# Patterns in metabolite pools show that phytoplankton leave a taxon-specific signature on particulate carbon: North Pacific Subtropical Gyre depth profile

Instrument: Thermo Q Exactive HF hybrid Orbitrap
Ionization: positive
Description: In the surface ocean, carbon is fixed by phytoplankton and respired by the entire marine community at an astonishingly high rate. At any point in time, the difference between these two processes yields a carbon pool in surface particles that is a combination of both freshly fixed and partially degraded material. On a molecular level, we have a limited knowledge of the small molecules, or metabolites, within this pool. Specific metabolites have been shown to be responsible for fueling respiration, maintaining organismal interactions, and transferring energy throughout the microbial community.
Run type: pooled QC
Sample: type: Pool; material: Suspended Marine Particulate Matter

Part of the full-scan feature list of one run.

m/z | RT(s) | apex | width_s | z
156.991 | 402 | 8.9e4 | 6 | -
205.086 | 402 | 5.5e4 | 3 | -
107.050 | 402 | 2.2e4 | 6 | -
282.131 | 402 | 2.2e4 | 39 | -
163.112 | 402 | 7.2e4 | 4 | -
111.021 | 403 | 1.9e5 | 21 | -
137.988 | 403 | 5.9e4 | 426 | -
754.423 | 403 | 4.2e4 | 9 | 1
288.217 | 403 | 2.5e5 | 3 | 1
156.991 | 403 | 9.1e4 | 2 | -
426.241 | 403 | 4.4e4 | 2 | 1
183.989 | 403 | 2.8e4 | 5 | -
691.355 | 403 | 2.7e4 | 9 | -
216.096 | 404 | 4.2e4 | 8 | -
770.934 | 404 | 3.0e4 | 3 | 2
416.265 | 404 | 4.9e4 | 2 | -
353.196 | 404 | 3.5e4 | 3 | -
307.191 | 404 | 3.2e4 | 3 | -
335.186 | 404 | 2.8e4 | 3 | -
388.233 | 404 | 2.8e4 | 2 | -
281.139 | 404 | 2.6e4 | 3 | -
156.991 | 406 | 8.3e4 | 2 | -
156.991 | 407 | 8.2e4 | 3 | -
153.128 | 407 | 2.8e4 | 4 | -
171.138 | 407 | 2.3e4 | 6 | -
442.338 | 408 | 6.6e4 | 9 | 1
216.096 | 408 | 3.9e4 | 9 | -
447.293 | 408 | 2.8e4 | 9 | -
183.989 | 408 | 2.8e4 | 5 | -
349.165 | 408 | 2.8e4 | 3 | -
666.371 | 408 | 2.8e4 | 9 | 1
363.181 | 409 | 4.3e4 | 3 | -
99.014 | 409 | 2.2e4 | 13 | -
307.118 | 410 | 2.1e5 | 3 | 1
291.159 | 410 | 6.0e4 | 3 | 1
425.311 | 410 | 3.9e4 | 9 | -
305.139 | 412 | 2.6e4 | 3 | -
99.014 | 412 | 2.3e4 | 5 | -
183.989 | 412 | 2.6e4 | 3 | -
302.212 | 413 | 1.1e5 | 3 | -
135.096 | 413 | 3.0e4 | 2 | -
133.084 | 414 | 8.4e4 | 3 | -
301.179 | 414 | 2.6e4 | 3 | -
134.090 | 414 | 7.7e4 | 2 | -
216.096 | 414 | 3.7e4 | 9 | -
141.983 | 414 | 2.3e4 | 3 | -
127.039 | 415 | 1.7e5 | 2 | -
113.024 | 415 | 3.7e4 | 2 | -
111.044 | 415 | 3.1e4 | 2 | -
342.228 | 415 | 3.7e4 | 3 | -
111.021 | 416 | 1.8e5 | 2 | -
156.991 | 416 | 8.4e4 | 3 | -
605.298 | 416 | 3.2e4 | 3 | 1
340.260 | 416 | 3.1e4 | 2 | 2
612.308 | 416 | 2.2e4 | 2 | -
318.264 | 417 | 4.6e4 | 2 | -
289.180 | 417 | 2.7e4 | 3 | -
99.014 | 417 | 2.6e4 | 6 | -
261.110 | 417 | 6.2e4 | 3 | 1
387.144 | 417 | 2.3e4 | 4 | -
269.045 | 417 | 3.0e4 | 4 | -
227.128 | 417 | 2.5e4 | 3 | -
396.802 | 418 | 2.7e5 | 2 | 2
156.991 | 418 | 8.8e4 | 4 | -
792.597 | 418 | 2.8e4 | 2 | 1
513.325 | 419 | 2.4e4 | 3 | -
321.206 | 420 | 2.2e4 | 3 | -
148.106 | 420 | 9.2e4 | 2 | -
111.021 | 421 | 1.8e5 | 3 | -
363.181 | 421 | 2.6e4 | 6 | -
241.104 | 421 | 2.3e5 | 3 | 1
147.100 | 421 | 5.2e4 | 3 | -
141.983 | 421 | 2.5e4 | 3 | -
338.091 | 422 | 8.8e4 | 5 | -
192.138 | 422 | 6.3e4 | 3 | 1
373.128 | 422 | 3.1e4 | 4 | -
663.284 | 422 | 2.6e4 | 2 | -
342.228 | 422 | 3.2e4 | 3 | -
141.047 | 422 | 7.3e4 | 2 | -
189.091 | 422 | 2.6e4 | 3 | -
91.030 | 423 | 3.8e4 | 18 | -
156.991 | 423 | 8.9e4 | 4 | -
239.128 | 424 | 4.0e4 | 3 | -
261.110 | 424 | 1.4e5 | 3 | 1
245.136 | 424 | 8.1e4 | 3 | -
163.075 | 424 | 7.0e4 | 4 | -
156.991 | 425 | 9.0e4 | 7 | -
111.021 | 426 | 1.9e5 | 12 | -
419.207 | 426 | 3.8e4 | 3 | -
401.196 | 427 | 2.4e4 | 3 | -
407.207 | 427 | 4.2e4 | 3 | 1
148.106 | 428 | 7.5e4 | 3 | 1
225.055 | 428 | 3.4e4 | 2 | -
223.138 | 428 | 3.8e4 | 3 | -
216.096 | 429 | 4.4e4 | 10 | -
316.227 | 429 | 2.9e4 | 3 | -
273.185 | 429 | 2.3e4 | 5 | -
315.158 | 429 | 3.4e4 | 3 | -
291.196 | 429 | 2.6e4 | 6 | -
318.264 | 431 | 3.1e4 | 2 | -
141.984 | 431 | 2.5e4 | 11 | -
637.309 | 431 | 1.0e5 | 2 | 1
196.170 | 431 | 8.1e4 | 4 | 1
557.352 | 431 | 3.4e4 | 2 | 1
127.039 | 432 | 1.0e5 | 2 | -
453.344 | 432 | 5.9e4 | 3 | 2
253.144 | 433 | 2.2e4 | 3 | -
212.165 | 433 | 2.8e5 | 2 | 1
230.175 | 433 | 1.6e5 | 2 | 1
156.991 | 433 | 9.2e4 | 3 | -
188.564 | 433 | 5.5e4 | 4 | -
184.170 | 433 | 3.9e4 | 2 | -
275.233 | 433 | 3.6e4 | 2 | -
252.157 | 433 | 3.4e4 | 2 | -
166.159 | 433 | 2.8e4 | 2 | -
417.246 | 433 | 2.2e4 | 11 | -
181.122 | 433 | 2.8e4 | 5 | -
169.076 | 433 | 2.8e4 | 3 | -
217.144 | 433 | 2.3e4 | 3 | -
209.060 | 434 | 3.6e4 | 3 | -
158.154 | 434 | 1.4e5 | 5 | 1
216.095 | 435 | 4.6e4 | 14 | -
419.207 | 435 | 4.4e4 | 3 | 1
111.021 | 436 | 1.8e5 | 2 | -
401.196 | 436 | 3.8e4 | 3 | 1
373.201 | 436 | 2.7e4 | 3 | -
327.196 | 436 | 2.4e4 | 2 | -
355.191 | 436 | 2.3e4 | 2 | -
156.991 | 436 | 8.5e4 | 4 | -
287.141 | 436 | 5.0e4 | 4 | -
412.291 | 436 | 3.3e4 | 10 | -
321.170 | 436 | 2.8e4 | 4 | -
231.078 | 436 | 2.5e4 | 4 | -
99.014 | 436 | 2.5e4 | 18 | -
113.060 | 438 | 3.1e5 | 2 | -
141.047 | 438 | 3.0e5 | 2 | -
96.045 | 438 | 2.8e5 | 2 | -
151.035 | 438 | 2.4e5 | 6 | 1
130.087 | 438 | 1.9e5 | 2 | -
126.055 | 438 | 1.9e5 | 2 | -
112.076 | 438 | 1.5e5 | 2 | -
99.045 | 438 | 1.3e5 | 2 | -
195.123 | 438 | 1.2e5 | 2 | -
113.024 | 438 | 1.1e5 | 2 | -
98.061 | 438 | 1.1e5 | 2 | -
123.056 | 438 | 1.1e5 | 2 | -
102.055 | 438 | 1.0e5 | 2 | -
124.040 | 438 | 9.1e4 | 2 | -
125.060 | 438 | 6.7e4 | 2 | -
128.071 | 438 | 6.1e4 | 2 | -
125.071 | 438 | 5.2e4 | 2 | -
139.076 | 438 | 4.5e4 | 2 | -
138.055 | 438 | 4.2e4 | 2 | -
164.921 | 438 | 4.1e4 | 2 | -
122.060 | 438 | 4.1e4 | 2 | -
177.055 | 438 | 3.8e4 | 4 | -
114.055 | 438 | 3.3e4 | 2 | -
137.060 | 438 | 3.2e4 | 2 | -
143.070 | 438 | 3.1e4 | 2 | -
155.070 | 438 | 2.9e4 | 2 | -
165.091 | 438 | 2.7e4 | 4 | -
183.989 | 438 | 2.6e4 | 7 | -
135.044 | 438 | 2.2e4 | 2 | -
263.128 | 439 | 4.2e4 | 3 | -
326.197 | 439 | 2.4e4 | 3 | -
342.264 | 439 | 1.1e5 | 3 | 1
421.223 | 439 | 7.1e4 | 3 | 1
403.212 | 439 | 6.7e4 | 3 | 1
141.984 | 440 | 2.4e4 | 7 | -
156.991 | 440 | 9.5e4 | 7 | -
188.564 | 440 | 6.1e4 | 18 | -
315.265 | 440 | 5.1e4 | 3 | -
191.107 | 441 | 3.8e4 | 4 | -
561.268 | 442 | 3.7e4 | 4 | 1
323.186 | 442 | 3.5e4 | 4 | -
539.286 | 443 | 6.0e4 | 2 | 1
216.196 | 443 | 4.7e4 | 3 | -
584.344 | 443 | 3.4e4 | 2 | 1
509.886 | 443 | 2.4e4 | 3 | 2
328.106 | 443 | 1.1e5 | 4 | 1
556.312 | 443 | 2.3e4 | 3 | -
344.243 | 444 | 2.7e4 | 3 | -
223.097 | 444 | 2.9e4 | 4 | -
344.101 | 445 | 2.4e4 | 4 | -
500.380 | 445 | 8.1e4 | 5 | -
167.143 | 445 | 3.1e4 | 3 | -
185.154 | 445 | 2.9e4 | 3 | -
141.984 | 446 | 2.3e4 | 5 | -
483.354 | 446 | 4.1e4 | 6 | 1
505.335 | 446 | 3.0e4 | 5 | -
207.138 | 446 | 2.6e4 | 4 | -
501.384 | 446 | 2.3e4 | 5 | -
111.021 | 447 | 1.9e5 | 2 | -
406.223 | 447 | 2.7e4 | 3 | -
297.148 | 447 | 2.2e4 | 2 | -
316.227 | 448 | 5.2e4 | 3 | 1
201.131 | 449 | 4.6e4 | 8 | -
199.566 | 450 | 1.5e5 | 5 | -
260.114 | 450 | 8.7e4 | 5 | 1
300.106 | 450 | 5.8e4 | 5 | -
362.077 | 450 | 2.4e4 | 5 | -
286.157 | 451 | 7.3e4 | 3 | -
220.079 | 451 | 7.1e4 | 6 | 2
173.079 | 451 | 6.1e4 | 318 | -
207.552 | 451 | 3.0e4 | 6 | -
287.164 | 451 | 2.9e4 | 2 | -
156.991 | 451 | 8.5e4 | 2 | -
330.180 | 452 | 2.6e4 | 4 | 1
393.210 | 452 | 2.3e4 | 3 | -
156.991 | 453 | 8.6e4 | 2 | -
216.096 | 453 | 4.2e4 | 7 | -
141.984 | 453 | 2.3e4 | 2 | -
329.174 | 454 | 2.8e4 | 3 | -
398.254 | 454 | 2.5e4 | 3 | -
484.270 | 455 | 1.1e5 | 3 | 1
335.186 | 455 | 2.6e4 | 5 | -
191.107 | 455 | 1.1e5 | 3 | 1
209.117 | 455 | 7.5e4 | 3 | 1
163.112 | 455 | 7.1e4 | 3 | -
188.564 | 455 | 5.6e4 | 3 | -
596.328 | 455 | 4.9e4 | 3 | 1
551.271 | 456 | 1.8e5 | 3 | 1
97.515 | 456 | 2.7e4 | 251 | -
246.243 | 456 | 3.0e4 | 21 | -
141.984 | 458 | 2.5e4 | 5 | -
156.991 | 459 | 8.7e4 | 4 | -
267.159 | 459 | 3.9e4 | 2 | -
249.149 | 459 | 2.2e4 | 4 | -
123.049 | 459 | 9.4e4 | 79 | -
110.060 | 459 | 2.1e5 | 2 | -
141.047 | 459 | 1.8e5 | 2 | -
96.045 | 459 | 1.4e5 | 2 | -
113.060 | 459 | 1.3e5 | 2 | -
113.024 | 459 | 8.7e4 | 2 | -
130.086 | 459 | 8.5e4 | 2 | -
116.053 | 459 | 8.3e4 | 2 | -
168.016 | 459 | 8.1e4 | 327 | -
126.055 | 459 | 7.9e4 | 2 | -
124.040 | 459 | 6.6e4 | 2 | -
112.076 | 459 | 6.2e4 | 2 | -
99.045 | 459 | 5.9e4 | 2 | -
98.061 | 459 | 5.6e4 | 2 | -
102.055 | 459 | 4.4e4 | 2 | -
181.988 | 459 | 4.0e4 | 305 | -
164.921 | 459 | 3.6e4 | 2 | -
128.071 | 459 | 3.6e4 | 2 | -
172.115 | 459 | 3.2e4 | 2 | -
125.060 | 459 | 3.1e4 | 2 | -
183.989 | 459 | 2.5e4 | 16 | -
138.055 | 459 | 2.4e4 | 3 | -
489.242 | 460 | 2.2e4 | 4 | 1
99.014 | 460 | 2.2e4 | 21 | -
91.030 | 460 | 4.3e4 | 30 | -
216.095 | 460 | 4.0e4 | 11 | -
111.021 | 461 | 2.0e5 | 4 | -
166.991 | 461 | 2.2e4 | 372 | -
269.117 | 461 | 5.1e4 | 3 | -
417.228 | 461 | 3.2e5 | 2 | 1
353.211 | 461 | 1.9e5 | 2 | 1
371.222 | 461 | 1.4e5 | 3 | 1
399.217 | 461 | 1.2e5 | 2 | 1
373.238 | 461 | 4.6e4 | 2 | -
91.030 | 462 | 5.2e4 | 18 | -
197.154 | 462 | 2.3e4 | 7 | -
111.021 | 462 | 1.8e5 | 3 | -
188.564 | 462 | 6.1e4 | 6 | -
156.991 | 463 | 9.0e4 | 4 | -
302.233 | 463 | 5.4e4 | 3 | -
111.021 | 464 | 1.9e5 | 17 | -
316.227 | 464 | 8.0e4 | 3 | 1
141.984 | 464 | 2.7e4 | 5 | -
196.048 | 464 | 3.4e5 | 4 | 2
319.054 | 464 | 1.8e5 | 4 | 1
189.060 | 464 | 6.0e4 | 4 | 2
253.576 | 464 | 4.0e4 | 3 | -
103.032 | 464 | 2.5e4 | 105 | -
274.090 | 465 | 2.5e5 | 3 | 2
208.575 | 465 | 2.2e5 | 4 | 2
176.554 | 465 | 1.1e5 | 4 | -
339.069 | 465 | 8.7e4 | 4 | 1
167.549 | 465 | 7.1e4 | 4 | 2
370.067 | 465 | 6.0e4 | 4 | -
262.050 | 465 | 5.6e4 | 4 | -
195.550 | 465 | 3.8e4 | 4 | -
190.058 | 465 | 2.8e4 | 4 | -
282.076 | 465 | 2.8e4 | 3 | -
266.101 | 465 | 2.8e4 | 3 | 2
237.001 | 465 | 2.7e4 | 4 | -
184.540 | 465 | 2.2e4 | 3 | -
294.000 | 465 | 1.3e5 | 4 | 1
180.073 | 465 | 1.3e5 | 4 | 2
450.249 | 465 | 8.7e4 | 3 | 1
433.223 | 465 | 8.7e4 | 3 | 1
415.212 | 465 | 4.5e4 | 2 | 1
455.205 | 465 | 3.2e4 | 3 | -
276.015 | 465 | 3.0e4 | 12 | -
195.050 | 465 | 2.9e4 | 4 | -
478.281 | 465 | 2.3e4 | 3 | -
181.072 | 465 | 2.2e4 | 3 | -
217.089 | 465 | 5.1e4 | 121 | -
216.096 | 465 | 4.2e4 | 12 | -
361.165 | 465 | 3.3e4 | 3 | -
289.144 | 466 | 1.1e5 | 2 | -
139.988 | 466 | 8.4e4 | 653 | -
382.244 | 466 | 4.0e4 | 12 | -
317.139 | 466 | 2.6e4 | 3 | -
315.196 | 467 | 2.2e4 | 9 | -
357.169 | 467 | 2.3e4 | 3 | -
589.303 | 468 | 6.0e4 | 2 | 1
167.143 | 468 | 2.5e4 | 3 | -
269.211 | 468 | 2.8e4 | 7 | -
309.131 | 469 | 2.7e5 | 3 | 1
113.060 | 469 | 1.2e5 | 3 | 1
304.176 | 469 | 8.5e4 | 3 | 1
251.201 | 469 | 6.3e4 | 5 | 1
332.207 | 469 | 4.4e4 | 3 | -
293.157 | 469 | 5.8e4 | 3 | -
620.265 | 470 | 3.6e4 | 3 | -
141.984 | 470 | 2.4e4 | 8 | -
365.196 | 470 | 2.4e4 | 5 | -
406.223 | 471 | 2.9e4 | 3 | -
225.055 | 471 | 5.2e4 | 3 | -
188.564 | 471 | 5.1e4 | 4 | -
349.201 | 473 | 4.0e4 | 4 | -
205.123 | 473 | 2.7e4 | 4 | -
156.991 | 474 | 9.0e4 | 10 | -
433.223 | 474 | 6.4e4 | 3 | 1
265.104 | 474 | 2.7e4 | 8 | -
231.138 | 474 | 2.6e4 | 3 | -
99.014 | 474 | 2.5e4 | 5 | -
299.183 | 474 | 2.4e4 | 4 | -
331.154 | 474 | 2.3e4 | 3 | -
111.021 | 475 | 1.7e5 | 2 | -
300.217 | 475 | 8.2e4 | 3 | 1
322.243 | 475 | 5.6e4 | 4 | 1
195.138 | 475 | 5.1e4 | 3 | -
272.186 | 475 | 4.1e4 | 3 | -
398.290 | 475 | 3.4e4 | 5 | -
375.291 | 475 | 2.9e4 | 3 | -
171.138 | 475 | 2.4e4 | 8 | -
380.246 | 475 | 2.3e4 | 4 | -
260.122 | 475 | 3.7e4 | 3 | -
314.233 | 475 | 3.4e4 | 3 | -
304.232 | 475 | 3.0e4 | 4 | -
203.107 | 475 | 2.4e4 | 4 | -
198.185 | 476 | 1.8e5 | 4 | 1
353.157 | 476 | 1.1e5 | 3 | 1
470.333 | 476 | 6.0e4 | 6 | -
181.159 | 476 | 3.0e4 | 3 | -
221.117 | 476 | 2.9e4 | 2 | -
208.170 | 476 | 2.2e4 | 3 | -
266.173 | 476 | 1.8e5 | 2 | 1
317.211 | 476 | 1.8e5 | 4 | 1
289.249 | 476 | 1.5e5 | 3 | 1
299.201 | 476 | 1.2e5 | 4 | 1
180.175 | 476 | 1.0e5 | 2 | 1
348.202 | 476 | 8.8e4 | 3 | -
250.199 | 476 | 7.3e4 | 3 | -
370.259 | 476 | 6.8e4 | 4 | 1
375.214 | 476 | 5.6e4 | 4 | 1
335.222 | 476 | 4.8e4 | 4 | 1
163.148 | 476 | 3.2e4 | 3 | -
216.607 | 476 | 2.3e4 | 4 | -
245.175 | 476 | 2.2e4 | 2 | -
216.096 | 477 | 3.6e4 | 4 | -
179.087 | 477 | 3.3e4 | 3 | -
219.138 | 477 | 3.2e4 | 6 | -
358.175 | 477 | 8.1e4 | 3 | 1
236.086 | 477 | 7.4e4 | 3 | -
102.533 | 477 | 4.2e4 | 268 | -
141.984 | 477 | 2.3e4 | 6 | -
312.170 | 477 | 3.5e4 | 3 | -
453.306 | 477 | 2.4e4 | 6 | -
167.999 | 478 | 5.2e4 | 399 | -
341.121 | 478 | 4.3e4 | 3 | -
278.129 | 478 | 3.1e4 | 3 | -
99.014 | 478 | 2.5e4 | 19 | -
231.159 | 478 | 5.0e4 | 3 | -
319.139 | 478 | 3.4e4 | 3 | -
364.197 | 478 | 2.3e4 | 3 | -
351.160 | 478 | 2.3e4 | 2 | -
269.147 | 479 | 5.2e4 | 3 | -
176.083 | 479 | 2.9e4 | 3 | -
293.175 | 479 | 2.4e4 | 3 | -
253.174 | 479 | 2.2e4 | 3 | -
216.095 | 479 | 3.5e4 | 8 | -
205.123 | 479 | 2.6e4 | 3 | -
177.055 | 481 | 1.2e5 | 3 | 1
223.097 | 481 | 5.4e4 | 4 | -
190.050 | 481 | 4.0e4 | 5 | -
261.128 | 481 | 3.9e4 | 3 | -
156.991 | 481 | 8.5e4 | 5 | -
179.107 | 481 | 5.0e4 | 11 | -
91.030 | 483 | 5.1e4 | 23 | -
201.073 | 483 | 2.7e4 | 274 | -
141.984 | 483 | 2.3e4 | 4 | -
216.096 | 484 | 3.6e4 | 9 | -
450.249 | 485 | 1.8e5 | 3 | 1
301.180 | 485 | 9.2e4 | 3 | 1
393.191 | 485 | 7.8e4 | 3 | 1
